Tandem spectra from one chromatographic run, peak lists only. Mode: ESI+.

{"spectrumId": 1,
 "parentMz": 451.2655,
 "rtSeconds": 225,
 "data": [[246.1470, 19], [252.1571, 19], [277.1281, 23], [335.1868, 24], [413.2117, 19], [431.2268, 21], [433.1856, 24], [449.2218, 34], [449.2532, 64], [451.2671, 100]]}

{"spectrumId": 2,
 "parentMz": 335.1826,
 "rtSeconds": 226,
 "data": [[99.0375, 10], [107.0906, 13], [153.0932, 11], [167.0793, 13], [313.1509, 12], [317.1759, 11], [317.1999, 13], [319.1670, 15], [333.1766, 12], [335.1837, 100]]}

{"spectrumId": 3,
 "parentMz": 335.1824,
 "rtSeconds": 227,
 "data": [[121.1176, 22], [151.1209, 22], [167.0689, 22], [181.0462, 22], [234.1155, 25], [237.0652, 22], [253.1732, 37], [299.1786, 25], [317.1386, 22], [335.1844, 100]]}

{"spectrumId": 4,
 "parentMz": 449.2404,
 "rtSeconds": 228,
 "data": [[93.0734, 47], [167.0685, 51], [206.0512, 54], [243.1263, 88], [245.1401, 72], [251.1247, 95], [295.2267, 49], [433.2581, 62], [447.2356, 61], [449.2420, 100]]}

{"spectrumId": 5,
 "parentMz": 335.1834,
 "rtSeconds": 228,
 "data": [[95.0745, 16], [121.0977, 14], [162.0997, 16], [193.1223, 15], [234.0787, 15], [279.1557, 22], [315.1554, 14], [317.2150, 18], [333.1719, 19], [335.1810, 100]]}

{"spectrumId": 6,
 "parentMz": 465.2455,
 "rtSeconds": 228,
 "data": [[93.0715, 35], [141.0892, 40], [175.9775, 36], [249.1602, 33], [251.1272, 41], [347.1829, 52], [349.1628, 36], [429.2173, 43], [463.2310, 77], [465.2462, 100]]}

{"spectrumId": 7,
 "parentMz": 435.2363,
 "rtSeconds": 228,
 "data": [[181.0475, 21], [203.1258, 19], [231.1241, 23], [314.1874, 19], [327.0741, 19], [399.2014, 33], [401.2230, 28], [433.2211, 41], [433.2552, 38], [435.2345, 100]]}

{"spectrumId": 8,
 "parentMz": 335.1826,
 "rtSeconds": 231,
 "data": [[95.0728, 8], [113.0575, 8], [125.1016, 8], [161.0955, 8], [177.0919, 7], [240.1850, 7], [254.1808, 7], [299.1846, 10], [310.7139, 8], [335.1855, 100]]}

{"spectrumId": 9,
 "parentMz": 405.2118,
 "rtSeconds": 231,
 "data": [[171.0991, 23], [183.1012, 24], [199.0920, 33], [213.1121, 27], [217.1056, 48], [227.1308, 63], [231.1231, 32], [245.1376, 100], [291.1934, 26], [387.2076, 74]]}

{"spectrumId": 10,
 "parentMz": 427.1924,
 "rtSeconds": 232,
 "data": [[93.0659, 18], [160.0477, 20], [177.0533, 19], [225.1118, 25], [231.1452, 18], [259.1400, 18], [284.1609, 19], [393.2397, 24], [425.2162, 66], [427.1933, 100]]}

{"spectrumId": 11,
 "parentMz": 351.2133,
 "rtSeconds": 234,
 "data": [[113.0610, 13], [147.1133, 13], [171.0616, 14], [227.1115, 16], [285.1752, 13], [291.0704, 13], [293.1736, 18], [299.2129, 13], [349.2041, 23], [351.2119, 100]]}

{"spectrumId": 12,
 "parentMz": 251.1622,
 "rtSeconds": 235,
 "data": [[75.0455, 9], [133.1023, 9], [149.0939, 9], [169.1225, 9], [215.0258, 9], [233.1150, 11], [233.1505, 13], [235.1410, 12], [242.1165, 8], [251.1604, 100]]}

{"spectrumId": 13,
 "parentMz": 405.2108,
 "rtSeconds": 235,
 "data": [[125.0961, 67], [149.0957, 46], [227.1268, 60], [244.1232, 53], [319.1346, 42], [373.2191, 100], [386.2212, 47], [387.1650, 42], [389.1921, 60], [405.2145, 81]]}

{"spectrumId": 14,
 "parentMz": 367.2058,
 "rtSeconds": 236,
 "data": [[99.0493, 19], [161.1023, 17], [177.1259, 16], [210.1420, 16], [267.1605, 18], [321.1443, 22], [349.1874, 16], [365.1969, 30], [365.2265, 25], [367.2089, 100]]}

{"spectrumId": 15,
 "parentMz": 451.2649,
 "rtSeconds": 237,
 "data": [[157.1008, 9], [167.1048, 10], [265.1010, 15], [284.1536, 9], [335.1863, 11], [393.2190, 21], [404.1764, 10], [448.2646, 10], [449.2513, 35], [451.2659, 100]]}

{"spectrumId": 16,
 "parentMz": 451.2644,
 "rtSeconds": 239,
 "data": [[217.1477, 10], [245.1358, 9], [251.1230, 11], [294.1777, 9], [358.2125, 8], [403.2087, 8], [433.2522, 9], [435.2467, 8], [449.2507, 22], [451.2675, 100]]}

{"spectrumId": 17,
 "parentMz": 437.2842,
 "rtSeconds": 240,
 "data": [[157.1236, 18], [169.0867, 26], [183.0482, 17], [209.1245, 22], [421.2614, 18], [435.2013, 28], [435.2075, 19], [435.2390, 83], [435.2676, 92], [437.2858, 100]]}

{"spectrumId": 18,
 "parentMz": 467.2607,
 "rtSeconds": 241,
 "data": [[251.1258, 47], [253.0657, 11], [261.1065, 21], [265.1387, 13], [351.1784, 12], [352.2161, 11], [413.2355, 11], [465.2419, 20], [465.2775, 21], [467.2618, 100]]}

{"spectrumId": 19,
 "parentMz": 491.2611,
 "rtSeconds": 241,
 "data": [[143.1073, 32], [173.1048, 35], [179.1089, 36], [200.0977, 34], [261.1083, 52], [299.1272, 38], [429.2798, 31], [473.2402, 38], [489.2411, 44], [491.2602, 100]]}

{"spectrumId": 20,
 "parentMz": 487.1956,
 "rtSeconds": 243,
 "data": [[177.0569, 25], [178.0646, 8], [179.0694, 14], [191.0698, 9], [261.1077, 18], [271.0997, 14], [293.1231, 8], [325.1432, 100], [326.1481, 18], [327.1557, 12]]}

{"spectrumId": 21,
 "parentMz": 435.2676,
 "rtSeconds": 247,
 "data": [[121.1001, 23], [213.1106, 25], [214.1179, 16], [227.1293, 25], [231.1225, 25], [245.1401, 22], [319.1635, 20], [325.1111, 16], [401.2177, 82], [435.2703, 100]]}

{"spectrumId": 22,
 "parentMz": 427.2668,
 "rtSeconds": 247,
 "data": [[125.0946, 100], [139.0765, 59], [143.1096, 90], [151.1136, 59], [193.1336, 59], [208.1407, 64], [227.1327, 63], [368.7061, 70], [377.2392, 90], [409.2051, 61]]}

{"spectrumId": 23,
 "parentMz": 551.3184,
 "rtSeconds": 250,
 "data": [[209.0868, 22], [265.1401, 37], [297.1065, 19], [308.0895, 17], [351.1498, 20], [379.1375, 18], [420.2151, 20], [549.3018, 41], [549.6550, 17], [551.3190, 100]]}

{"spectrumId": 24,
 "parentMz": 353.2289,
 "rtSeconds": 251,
 "data": [[107.1154, 12], [153.0917, 12], [161.0899, 13], [236.1035, 13], [285.1856, 13], [335.0826, 13], [337.1919, 24], [346.1711, 13], [351.2204, 22], [353.2276, 100]]}

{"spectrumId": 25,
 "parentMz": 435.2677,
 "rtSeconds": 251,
 "data": [[173.1283, 18], [181.0866, 22], [206.0601, 21], [208.0746, 23], [223.0990, 24], [279.1941, 20], [417.2621, 32], [418.2583, 26], [433.2569, 36], [435.2725, 100]]}

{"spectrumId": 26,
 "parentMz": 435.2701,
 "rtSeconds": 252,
 "data": [[123.0473, 11], [195.1341, 10], [233.0684, 12], [306.9651, 11], [347.2249, 10], [399.2104, 16], [417.2711, 13], [433.2302, 17], [433.2565, 32], [435.2722, 100]]}

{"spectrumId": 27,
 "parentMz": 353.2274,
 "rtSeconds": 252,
 "data": [[152.1189, 24], [161.0999, 19], [223.1911, 19], [235.1160, 22], [245.0670, 19], [258.1756, 22], [328.0872, 19], [335.2282, 19], [351.2141, 38], [353.2284, 100]]}

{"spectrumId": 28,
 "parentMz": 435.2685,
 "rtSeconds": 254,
 "data": [[81.0742, 15], [99.0454, 13], [278.0670, 14], [285.0139, 12], [377.2307, 20], [415.2422, 13], [433.2358, 21], [433.2552, 16], [433.2642, 26], [435.2706, 100]]}

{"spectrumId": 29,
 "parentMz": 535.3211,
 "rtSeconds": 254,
 "data": [[154.0902, 17], [219.1750, 17], [333.1422, 19], [379.7661, 16], [415.2317, 16], [465.2891, 22], [518.3157, 22], [533.2744, 32], [533.2928, 24], [535.3201, 100]]}

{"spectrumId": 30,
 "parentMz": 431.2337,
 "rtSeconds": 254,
 "data": [[175.1095, 100], [197.1047, 65], [208.0601, 63], [251.0956, 73], [261.1343, 67], [287.0933, 63], [395.2400, 88], [413.4902, 81], [429.2526, 69], [429.7314, 69]]}

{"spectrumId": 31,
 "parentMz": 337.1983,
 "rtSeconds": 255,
 "data": [[95.0959, 16], [97.0655, 15], [142.1035, 19], [163.0749, 14], [173.1360, 15], [222.0975, 15], [270.1050, 14], [310.1765, 20], [319.1830, 16], [337.1975, 100]]}

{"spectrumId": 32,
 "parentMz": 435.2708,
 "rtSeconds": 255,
 "data": [[169.0930, 39], [227.1267, 100], [245.1389, 62], [293.1297, 39], [294.0954, 40], [415.2341, 81], [416.2346, 49], [418.2636, 40], [433.2180, 54], [433.2548, 89]]}

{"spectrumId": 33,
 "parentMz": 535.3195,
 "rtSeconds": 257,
 "data": [[121.1000, 20], [195.1313, 17], [319.1469, 20], [321.1657, 19], [516.2792, 16], [517.3161, 18], [520.3373, 17], [533.2282, 16], [533.3033, 28], [535.3250, 100]]}

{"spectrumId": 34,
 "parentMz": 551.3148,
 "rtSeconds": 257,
 "data": [[184.0721, 48], [261.1466, 23], [309.0307, 23], [337.1078, 25], [393.2006, 27], [401.3112, 25], [489.2815, 23], [533.3399, 33], [549.3011, 29], [551.3191, 100]]}

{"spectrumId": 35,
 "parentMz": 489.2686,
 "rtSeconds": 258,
 "data": [[129.0909, 26], [207.0646, 22], [227.1247, 61], [245.1377, 100], [287.1596, 22], [289.0657, 24], [335.1805, 41], [349.1874, 30], [373.1897, 24], [471.2607, 23]]}

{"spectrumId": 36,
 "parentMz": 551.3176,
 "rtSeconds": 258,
 "data": [[163.0775, 17], [184.0761, 24], [193.1197, 19], [209.0856, 17], [335.1808, 19], [391.2657, 17], [513.3265, 20], [534.9315, 17], [549.3020, 54], [551.3195, 100]]}

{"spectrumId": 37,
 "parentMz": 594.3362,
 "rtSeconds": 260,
 "data": [[97.0694, 58], [99.0453, 59], [123.0804, 59], [168.0923, 58], [295.1528, 68], [333.6983, 76], [421.2280, 68], [574.2969, 88], [575.3351, 64], [592.3136, 100]]}

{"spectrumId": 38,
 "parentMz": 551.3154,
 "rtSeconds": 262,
 "data": [[123.0649, 30], [333.1702, 53], [391.2050, 30], [409.2166, 33], [431.5040, 32], [533.3160, 33], [549.2657, 33], [549.3071, 100], [549.3713, 33], [551.3168, 100]]}

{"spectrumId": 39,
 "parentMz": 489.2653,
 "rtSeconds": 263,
 "data": [[205.1233, 59], [227.1272, 67], [245.1378, 91], [246.1392, 54], [283.1526, 70], [433.2633, 52], [435.2561, 55], [454.2551, 78], [471.2599, 100], [472.2491, 58]]}

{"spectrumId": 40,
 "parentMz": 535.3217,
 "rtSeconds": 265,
 "data": [[163.1123, 19], [213.1042, 26], [249.1492, 22], [250.1465, 21], [333.2039, 20], [383.2278, 19], [385.1717, 19], [419.2345, 19], [533.3070, 100], [535.3211, 97]]}

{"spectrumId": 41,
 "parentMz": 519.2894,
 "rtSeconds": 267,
 "data": [[139.0812, 18], [245.1513, 19], [249.1470, 22], [255.1225, 20], [426.7108, 19], [500.4943, 21], [505.3175, 21], [517.2767, 38], [517.3157, 28], [519.2935, 100]]}

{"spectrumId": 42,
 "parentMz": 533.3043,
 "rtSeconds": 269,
 "data": [[153.0931, 25], [167.0698, 38], [191.1057, 37], [279.0874, 33], [331.1732, 24], [345.0639, 26], [393.1926, 31], [456.7373, 25], [459.3133, 33], [533.3042, 100]]}

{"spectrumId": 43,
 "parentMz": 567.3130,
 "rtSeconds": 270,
 "data": [[225.1650, 33], [291.1589, 42], [413.2336, 37], [469.6810, 35], [535.3137, 35], [549.2945, 55], [564.3571, 44], [565.2688, 45], [565.3654, 100], [567.3129, 62]]}

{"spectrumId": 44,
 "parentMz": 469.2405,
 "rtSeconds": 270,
 "data": [[106.0708, 17], [126.0990, 15], [156.1115, 15], [173.0915, 14], [225.1094, 19], [241.1255, 14], [451.2274, 17], [467.2269, 22], [467.2694, 25], [469.2439, 100]]}

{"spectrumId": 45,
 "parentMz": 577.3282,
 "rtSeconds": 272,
 "data": [[121.1044, 49], [139.0741, 52], [144.1167, 44], [225.1531, 65], [307.1891, 49], [317.1835, 53], [387.2344, 49], [431.2198, 62], [575.3168, 100], [577.3312, 92]]}

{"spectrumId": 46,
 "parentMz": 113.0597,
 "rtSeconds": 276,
 "data": [[85.1039, 7], [96.0812, 14], [113.0603, 100]]}

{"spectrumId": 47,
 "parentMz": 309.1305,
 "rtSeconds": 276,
 "data": [[159.0867, 10], [205.0807, 10], [206.1544, 10], [215.1575, 12], [221.1076, 10], [233.1477, 10], [281.1541, 10], [291.1966, 14], [292.1964, 10], [309.1309, 100]]}

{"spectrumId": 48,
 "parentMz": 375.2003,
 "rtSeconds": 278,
 "data": [[93.0735, 7], [113.0609, 100], [132.1017, 7], [141.0515, 8], [150.0432, 8], [153.0907, 9], [157.0885, 8], [167.1049, 12], [215.0785, 10], [373.2021, 9]]}

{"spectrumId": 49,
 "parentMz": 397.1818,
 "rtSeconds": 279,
 "data": [[101.0613, 10], [161.1302, 8], [211.1430, 13], [239.1640, 11], [267.1591, 8], [329.1739, 9], [377.2690, 11], [381.2306, 10], [395.2416, 9], [397.1823, 100]]}

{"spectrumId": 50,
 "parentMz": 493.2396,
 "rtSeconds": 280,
 "data": [[97.1010, 11], [175.1044, 11], [223.1288, 10], [249.1076, 14], [261.1647, 10], [305.1328, 16], [476.2733, 10], [491.2623, 27], [491.2937, 14], [493.2420, 100]]}

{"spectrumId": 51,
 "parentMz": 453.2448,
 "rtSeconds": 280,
 "data": [[95.0824, 13], [171.1139, 23], [181.1214, 14], [209.1128, 12], [210.1193, 15], [227.1288, 14], [330.0781, 12], [361.7263, 14], [451.2690, 37], [453.2499, 100]]}

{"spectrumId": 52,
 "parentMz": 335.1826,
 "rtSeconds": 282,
 "data": [[89.0620, 25], [133.0625, 21], [153.0907, 26], [227.0607, 28], [233.1142, 28], [234.1004, 25], [279.2074, 25], [317.2118, 47], [326.1100, 35], [335.1817, 100]]}

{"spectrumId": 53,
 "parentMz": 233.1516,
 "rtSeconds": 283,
 "data": [[99.0317, 7], [99.0594, 9], [111.0464, 9], [122.0576, 9], [127.0649, 9], [152.9998, 7], [173.1782, 5], [201.1020, 14], [217.1047, 10], [233.1531, 100]]}

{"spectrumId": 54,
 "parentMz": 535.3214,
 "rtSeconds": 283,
 "data": [[104.1091, 23], [235.2080, 15], [249.1496, 15], [255.1261, 17], [335.1873, 19], [393.2226, 17], [429.2409, 18], [517.3262, 16], [533.3080, 34], [535.3233, 100]]}

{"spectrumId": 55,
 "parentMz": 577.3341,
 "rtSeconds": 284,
 "data": [[167.0614, 49], [173.1311, 43], [187.1476, 35], [227.1289, 83], [301.1837, 39], [306.1601, 37], [335.1850, 39], [397.2131, 42], [575.3182, 67], [577.3347, 100]]}

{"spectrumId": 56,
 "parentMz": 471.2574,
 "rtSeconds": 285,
 "data": [[189.0968, 36], [207.0445, 33], [227.1272, 100], [245.1381, 80], [283.1542, 62], [327.2618, 40], [453.2475, 96], [454.2484, 41], [455.2572, 37], [469.1809, 67]]}

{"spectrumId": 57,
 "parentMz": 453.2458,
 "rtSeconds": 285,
 "data": [[163.1145, 16], [165.0953, 13], [209.1128, 25], [219.1412, 13], [268.0666, 13], [451.2296, 14], [451.2655, 28], [451.2970, 16], [451.3026, 25], [453.2453, 100]]}

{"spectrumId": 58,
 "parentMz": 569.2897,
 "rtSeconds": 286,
 "data": [[143.1070, 7], [175.1173, 6], [185.0959, 5], [199.0958, 6], [381.1887, 7], [475.2473, 5], [566.3741, 6], [567.3000, 10], [567.3322, 10], [569.2932, 100]]}

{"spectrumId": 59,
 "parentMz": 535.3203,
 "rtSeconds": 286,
 "data": [[185.0796, 25], [186.1513, 19], [191.0935, 20], [228.1690, 18], [249.1461, 26], [291.1654, 19], [295.2096, 19], [503.3268, 24], [533.3036, 64], [535.3253, 100]]}

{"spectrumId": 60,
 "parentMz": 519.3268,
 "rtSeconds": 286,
 "data": [[179.0899, 23], [183.1071, 28], [192.1521, 23], [277.1510, 18], [443.3449, 19], [465.2543, 21], [481.2941, 19], [517.2812, 35], [517.3081, 73], [519.3276, 100]]}

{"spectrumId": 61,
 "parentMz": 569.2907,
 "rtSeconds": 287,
 "data": [[107.0885, 16], [147.0771, 15], [211.0998, 16], [231.1207, 15], [232.1543, 16], [381.1907, 17], [409.2150, 21], [536.3225, 20], [537.3503, 18], [569.2969, 100]]}

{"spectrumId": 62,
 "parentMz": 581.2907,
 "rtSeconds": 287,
 "data": [[143.1119, 21], [161.1024, 18], [337.1014, 27], [369.2376, 19], [463.2727, 18], [463.3153, 18], [545.3709, 18], [578.2510, 18], [579.3472, 46], [581.2949, 100]]}

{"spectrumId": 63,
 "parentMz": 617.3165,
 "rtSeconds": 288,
 "data": [[167.0712, 70], [189.1111, 39], [227.1298, 100], [245.1377, 36], [397.2159, 43], [411.2028, 71], [429.2063, 43], [581.2972, 52], [615.3425, 37], [617.3251, 65]]}

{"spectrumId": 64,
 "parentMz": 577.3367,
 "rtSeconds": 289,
 "data": [[143.1038, 36], [245.1323, 37], [399.2431, 30], [437.7232, 28], [507.3067, 31], [521.3115, 28], [559.3278, 31], [575.3107, 65], [575.3494, 38], [577.3356, 100]]}

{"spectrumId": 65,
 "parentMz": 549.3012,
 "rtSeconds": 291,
 "data": [[99.0494, 30], [171.1086, 34], [227.1296, 46], [292.1349, 33], [335.2252, 41], [374.2264, 48], [547.2901, 52], [547.3258, 31], [547.3585, 61], [549.3012, 100]]}

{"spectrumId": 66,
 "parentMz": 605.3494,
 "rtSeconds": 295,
 "data": [[170.1181, 54], [171.1011, 43], [213.1144, 43], [227.1277, 65], [249.0987, 46], [387.2397, 43], [569.2894, 100], [587.3151, 70], [587.3637, 44], [603.3610, 81]]}

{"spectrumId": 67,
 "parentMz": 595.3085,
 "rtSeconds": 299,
 "data": [[150.1066, 10], [185.1366, 9], [209.0747, 11], [267.1511, 12], [407.2064, 11], [409.2190, 18], [435.1975, 9], [436.2039, 10], [593.3323, 11], [595.3068, 100]]}

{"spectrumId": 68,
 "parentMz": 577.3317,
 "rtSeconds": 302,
 "data": [[170.1230, 30], [175.1082, 35], [199.1012, 33], [205.1208, 33], [333.1986, 35], [403.2170, 45], [418.1813, 35], [531.2355, 58], [575.3153, 100], [577.3360, 70]]}

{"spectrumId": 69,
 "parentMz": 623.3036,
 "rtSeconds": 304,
 "data": [[209.0753, 11], [227.1234, 11], [363.1209, 9], [375.2194, 11], [435.1910, 23], [437.2168, 19], [620.3427, 12], [621.2979, 12], [621.3734, 14], [623.3031, 100]]}

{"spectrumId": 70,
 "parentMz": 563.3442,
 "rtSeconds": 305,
 "data": [[174.0674, 32], [235.1372, 42], [245.1423, 37], [257.1589, 28], [321.1635, 31], [359.2453, 30], [365.2187, 30], [480.7070, 31], [561.3066, 77], [561.3382, 100]]}

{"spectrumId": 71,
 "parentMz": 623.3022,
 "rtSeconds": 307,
 "data": [[117.0732, 20], [241.0217, 23], [249.1461, 24], [380.1194, 22], [408.1743, 21], [413.9815, 24], [435.2049, 26], [621.3181, 29], [621.3849, 43], [623.3032, 100]]}

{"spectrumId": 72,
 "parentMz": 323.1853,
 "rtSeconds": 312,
 "data": [[97.0635, 79], [155.0359, 98], [189.1193, 86], [221.1161, 86], [227.0513, 71], [236.1031, 74], [277.1458, 90], [305.1717, 100], [305.2104, 98], [312.6820, 81]]}

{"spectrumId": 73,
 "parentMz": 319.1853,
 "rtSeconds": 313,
 "data": [[125.0968, 30], [170.1183, 42], [209.0517, 26], [209.1356, 28], [211.1361, 25], [227.0622, 41], [245.0685, 48], [263.0815, 100], [295.1410, 25], [301.0927, 28]]}

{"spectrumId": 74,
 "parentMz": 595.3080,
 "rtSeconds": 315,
 "data": [[131.0859, 17], [139.0786, 16], [145.1031, 19], [167.0673, 18], [229.1446, 19], [407.2031, 21], [579.3522, 36], [593.3177, 30], [593.3748, 32], [595.3057, 100]]}

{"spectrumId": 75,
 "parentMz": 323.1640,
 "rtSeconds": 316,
 "data": [[107.0465, 28], [122.0728, 17], [133.0674, 36], [139.0762, 16], [147.0805, 29], [176.0845, 36], [177.0850, 23], [215.1105, 19], [321.2085, 30], [323.1646, 100]]}

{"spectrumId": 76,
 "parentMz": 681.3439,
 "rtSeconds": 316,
 "data": [[184.0724, 17], [211.0727, 10], [267.1168, 13], [305.1313, 13], [350.1989, 11], [437.2245, 13], [493.2414, 20], [525.2749, 11], [679.4566, 26], [681.3478, 100]]}

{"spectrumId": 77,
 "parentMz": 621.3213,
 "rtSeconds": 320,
 "data": [[99.0454, 26], [173.0862, 30], [207.1018, 23], [227.1297, 30], [307.1500, 31], [465.2503, 26], [547.2999, 25], [619.3290, 23], [619.3743, 32], [621.3274, 100]]}

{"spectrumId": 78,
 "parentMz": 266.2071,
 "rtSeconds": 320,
 "data": [[97.1342, 100], [105.0702, 65], [137.1339, 93], [165.0466, 85], [165.0901, 67], [176.0648, 95], [176.9697, 85], [209.1185, 83], [213.1697, 53], [247.1946, 70]]}

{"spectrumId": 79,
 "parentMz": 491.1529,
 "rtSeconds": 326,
 "data": [[105.0320, 21], [149.0607, 24], [150.0609, 9], [197.0108, 10], [203.0323, 11], [334.0946, 100], [335.1026, 16], [372.0786, 9], [475.1067, 20], [476.1165, 10]]}

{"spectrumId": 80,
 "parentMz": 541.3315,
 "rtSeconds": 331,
 "data": [[137.0990, 91], [225.1500, 70], [227.1305, 100], [270.1377, 70], [399.2356, 88], [507.3702, 91], [521.3506, 65], [527.3584, 65], [539.2984, 68], [539.3386, 79]]}

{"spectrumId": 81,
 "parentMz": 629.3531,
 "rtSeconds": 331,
 "data": [[193.1198, 43], [227.1275, 52], [253.1455, 37], [337.0991, 52], [534.8210, 35], [594.3302, 33], [594.3768, 33], [609.3241, 44], [611.3489, 100], [611.3856, 52]]}

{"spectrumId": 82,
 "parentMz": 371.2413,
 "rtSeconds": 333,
 "data": [[95.0902, 10], [99.0276, 11], [107.0865, 10], [149.0934, 11], [171.0991, 11], [189.1113, 30], [211.0960, 11], [227.1293, 19], [246.2095, 10], [371.2436, 100]]}

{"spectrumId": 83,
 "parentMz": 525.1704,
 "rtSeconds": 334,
 "data": [[106.0504, 6], [163.0750, 10], [193.1309, 8], [201.1357, 5], [269.2092, 5], [308.7683, 5], [373.2298, 5], [502.2559, 5], [523.2870, 12], [525.1718, 100]]}

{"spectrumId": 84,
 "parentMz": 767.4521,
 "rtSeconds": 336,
 "data": [[137.0945, 20], [292.1626, 26], [353.2423, 25], [437.2180, 20], [489.0839, 18], [595.3479, 20], [750.4215, 22], [765.4280, 34], [765.4697, 28], [767.4564, 100]]}

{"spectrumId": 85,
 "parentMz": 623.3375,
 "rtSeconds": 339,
 "data": [[185.1178, 26], [350.1954, 26], [415.2391, 25], [441.2681, 28], [620.3857, 29], [621.3250, 41], [621.3621, 38], [621.3828, 31], [621.3948, 54], [623.3386, 100]]}

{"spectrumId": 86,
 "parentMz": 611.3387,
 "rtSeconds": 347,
 "data": [[271.1536, 29], [297.1705, 27], [317.1779, 26], [397.1862, 22], [566.3317, 25], [593.3335, 25], [595.3572, 25], [609.3146, 23], [609.3478, 24], [611.3458, 100]]}

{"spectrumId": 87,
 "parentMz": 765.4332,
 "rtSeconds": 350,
 "data": [[101.0593, 19], [219.1044, 21], [227.1267, 27], [245.1326, 20], [377.2286, 22], [379.2443, 24], [413.2920, 20], [763.4124, 28], [763.8846, 34], [765.4361, 100]]}

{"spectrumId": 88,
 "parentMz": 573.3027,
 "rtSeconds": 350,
 "data": [[123.1136, 27], [209.1216, 28], [227.1747, 24], [277.1381, 24], [313.2746, 100], [446.2815, 24], [537.3552, 33], [555.2972, 41], [556.3477, 28], [561.8005, 27]]}

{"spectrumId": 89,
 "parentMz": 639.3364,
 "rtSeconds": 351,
 "data": [[141.0632, 27], [225.0961, 39], [297.2079, 31], [337.1031, 46], [337.2234, 34], [389.2078, 30], [400.2942, 30], [417.1873, 31], [637.3519, 50], [639.3459, 100]]}

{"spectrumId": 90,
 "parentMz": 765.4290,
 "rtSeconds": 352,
 "data": [[193.0863, 54], [233.0896, 54], [318.2245, 50], [358.2082, 50], [448.1972, 49], [555.2250, 57], [578.3032, 56], [667.3867, 49], [762.4704, 63], [763.4424, 100]]}

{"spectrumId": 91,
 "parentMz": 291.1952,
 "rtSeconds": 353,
 "data": [[109.0988, 77], [159.1090, 60], [180.1415, 63], [191.1431, 66], [193.0918, 86], [199.0592, 100], [255.2240, 46], [258.1370, 69], [272.1838, 80], [278.1365, 63]]}

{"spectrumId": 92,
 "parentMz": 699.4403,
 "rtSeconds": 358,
 "data": [[81.0329, 6], [211.1596, 6], [245.1371, 6], [275.2069, 6], [566.2460, 9], [630.3367, 6], [661.3943, 8], [696.3959, 8], [697.4168, 9], [699.4439, 100]]}

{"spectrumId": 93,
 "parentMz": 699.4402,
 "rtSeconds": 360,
 "data": [[241.1515, 9], [301.2281, 9], [380.1581, 8], [395.1433, 8], [492.3123, 10], [495.2684, 10], [511.3385, 10], [697.3495, 10], [697.4255, 17], [699.4441, 100]]}

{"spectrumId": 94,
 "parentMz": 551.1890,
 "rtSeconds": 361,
 "data": [[107.0741, 19], [149.0606, 100], [151.1136, 17], [169.1008, 17], [193.0852, 34], [194.0859, 30], [197.1115, 17], [209.1531, 19], [341.0985, 19], [549.3359, 24]]}

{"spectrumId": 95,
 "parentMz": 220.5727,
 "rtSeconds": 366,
 "data": [[81.0489, 26], [105.0348, 71], [106.0355, 56], [128.9640, 22], [160.9834, 20], [162.0134, 19], [163.0757, 42], [178.9987, 21], [197.0134, 24], [215.0212, 100]]}

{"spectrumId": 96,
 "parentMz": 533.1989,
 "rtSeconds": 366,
 "data": [[105.0358, 37], [149.0618, 15], [163.0757, 21], [215.0190, 18], [362.1315, 100], [399.1176, 17], [503.1389, 26], [504.1376, 15], [521.1433, 16], [531.3649, 25]]}

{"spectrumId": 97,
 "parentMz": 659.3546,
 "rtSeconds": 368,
 "data": [[227.1745, 8], [255.1479, 6], [317.2097, 8], [365.1365, 100], [366.1411, 36], [366.1900, 6], [367.1418, 11], [389.2315, 5], [562.6689, 7], [621.3341, 7]]}

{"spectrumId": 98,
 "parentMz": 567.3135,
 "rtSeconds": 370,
 "data": [[95.0500, 15], [211.0815, 14], [237.1756, 13], [241.0928, 16], [305.1639, 13], [365.1371, 24], [393.2249, 18], [551.3515, 17], [565.3707, 29], [567.3126, 100]]}

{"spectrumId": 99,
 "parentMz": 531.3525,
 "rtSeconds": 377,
 "data": [[153.0906, 43], [201.1563, 42], [227.1339, 65], [343.2498, 58], [345.2098, 52], [371.2422, 72], [387.2421, 86], [513.3494, 100], [514.3513, 40], [529.3551, 38]]}

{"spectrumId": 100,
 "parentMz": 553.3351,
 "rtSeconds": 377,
 "data": [[125.0940, 14], [235.1831, 14], [239.1054, 12], [291.1972, 17], [365.2336, 23], [369.2266, 24], [551.3196, 14], [551.3541, 20], [551.8286, 13], [553.3344, 100]]}

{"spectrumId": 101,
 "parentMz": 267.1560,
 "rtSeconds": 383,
 "data": [[127.0715, 21], [172.1157, 14], [205.2090, 19], [214.1392, 16], [214.1625, 20], [220.0605, 26], [225.1531, 21], [231.1662, 22], [249.1461, 16], [267.1583, 100]]}

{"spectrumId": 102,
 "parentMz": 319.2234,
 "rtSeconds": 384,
 "data": [[99.0415, 9], [123.1181, 7], [162.0975, 8], [207.0848, 11], [247.2356, 7], [257.1210, 9], [269.1733, 10], [303.1082, 6], [317.2134, 7], [319.2256, 100]]}

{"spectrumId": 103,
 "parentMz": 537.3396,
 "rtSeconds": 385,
 "data": [[123.0783, 29], [133.0879, 32], [135.0710, 31], [158.0786, 34], [230.1652, 29], [239.1447, 45], [269.1570, 31], [534.3931, 36], [535.3433, 100], [537.3347, 78]]}

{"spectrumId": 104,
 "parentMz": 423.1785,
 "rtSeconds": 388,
 "data": [[133.0992, 23], [232.1057, 25], [235.1007, 26], [249.1837, 29], [251.1776, 22], [302.1378, 22], [370.7583, 26], [417.7572, 33], [421.2603, 31], [423.1769, 100]]}

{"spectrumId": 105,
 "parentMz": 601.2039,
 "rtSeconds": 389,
 "data": [[88.0275, 10], [149.0933, 10], [177.1339, 10], [233.0757, 14], [353.2707, 11], [358.1819, 11], [381.0949, 27], [479.1717, 12], [581.4203, 12], [601.2050, 100]]}

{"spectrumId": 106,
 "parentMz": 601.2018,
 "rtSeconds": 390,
 "data": [[165.0955, 6], [177.1169, 9], [190.0266, 7], [215.2394, 8], [233.0806, 13], [241.1404, 7], [381.0946, 7], [415.2528, 8], [479.1682, 11], [601.2036, 100]]}

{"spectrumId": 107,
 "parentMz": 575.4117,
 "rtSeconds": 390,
 "data": [[125.0971, 22], [127.1142, 14], [163.0718, 23], [165.1697, 14], [371.2436, 16], [397.2566, 16], [405.2107, 14], [560.8146, 15], [573.4030, 16], [575.4158, 100]]}

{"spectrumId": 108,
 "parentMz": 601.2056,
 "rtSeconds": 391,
 "data": [[133.1007, 13], [227.1287, 10], [233.0783, 12], [250.1500, 10], [283.1680, 10], [381.0963, 28], [415.2523, 15], [576.8204, 10], [599.4008, 13], [601.2056, 100]]}

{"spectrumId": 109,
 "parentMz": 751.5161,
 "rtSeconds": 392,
 "data": [[91.0558, 8], [151.1137, 8], [159.0717, 9], [179.1089, 8], [225.1459, 9], [263.1272, 8], [501.3370, 11], [591.3601, 9], [749.5010, 9], [751.5168, 100]]}

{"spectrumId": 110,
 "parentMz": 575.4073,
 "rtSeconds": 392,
 "data": [[125.0957, 15], [127.0716, 14], [135.0756, 14], [261.1153, 14], [305.1259, 15], [316.2104, 14], [337.2496, 15], [475.2785, 14], [567.8446, 15], [575.4148, 100]]}

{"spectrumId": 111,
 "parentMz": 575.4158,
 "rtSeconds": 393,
 "data": [[89.0676, 12], [159.1092, 14], [179.1194, 13], [209.1186, 13], [249.1523, 12], [367.2656, 13], [391.1985, 15], [439.2831, 14], [555.3640, 13], [575.4117, 100]]}

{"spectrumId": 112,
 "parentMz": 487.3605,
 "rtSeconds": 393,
 "data": [[89.0488, 18], [175.1438, 15], [189.1633, 16], [289.1473, 14], [315.2971, 18], [367.1931, 15], [370.1565, 14], [389.6835, 16], [485.3487, 28], [487.3611, 100]]}

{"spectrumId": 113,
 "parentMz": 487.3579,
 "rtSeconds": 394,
 "data": [[95.0474, 10], [131.0737, 11], [197.1170, 14], [245.2291, 12], [270.1377, 10], [308.2679, 10], [425.3336, 11], [467.3297, 13], [468.3224, 11], [487.3581, 100]]}

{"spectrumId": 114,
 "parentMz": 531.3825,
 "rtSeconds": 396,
 "data": [[133.0878, 6], [223.1078, 5], [227.1315, 12], [341.2481, 5], [385.2261, 5], [451.3609, 6], [511.3292, 7], [528.4370, 6], [529.2903, 7], [531.3870, 100]]}

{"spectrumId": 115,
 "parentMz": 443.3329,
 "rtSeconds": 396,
 "data": [[95.0571, 8], [152.0845, 9], [167.1127, 8], [197.1115, 7], [239.1086, 6], [262.1555, 10], [326.2035, 11], [345.2527, 7], [427.3168, 7], [443.3347, 100]]}

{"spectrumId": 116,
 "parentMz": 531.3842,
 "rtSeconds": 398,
 "data": [[233.1049, 5], [275.0499, 5], [276.1478, 6], [288.0680, 5], [333.2021, 5], [362.7190, 5], [371.2377, 5], [493.3601, 5], [529.3465, 6], [531.3871, 100]]}

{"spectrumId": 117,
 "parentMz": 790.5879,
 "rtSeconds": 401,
 "data": [[133.0880, 30], [149.0956, 16], [221.1413, 18], [291.1620, 17], [451.2334, 17], [489.2676, 17], [602.2663, 18], [689.9091, 19], [777.4667, 20], [790.5854, 100]]}

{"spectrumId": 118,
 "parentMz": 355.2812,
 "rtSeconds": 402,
 "data": [[85.1020, 10], [95.0785, 9], [138.0965, 14], [140.0222, 10], [159.1168, 11], [187.1174, 9], [258.1438, 9], [353.2693, 8], [353.3329, 8], [355.2791, 100]]}

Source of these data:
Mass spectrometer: maXis
Sample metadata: method: reverse phase C18, positive ESI, Maxis Impact II; run type: blank
Project: Lululemon clothes study
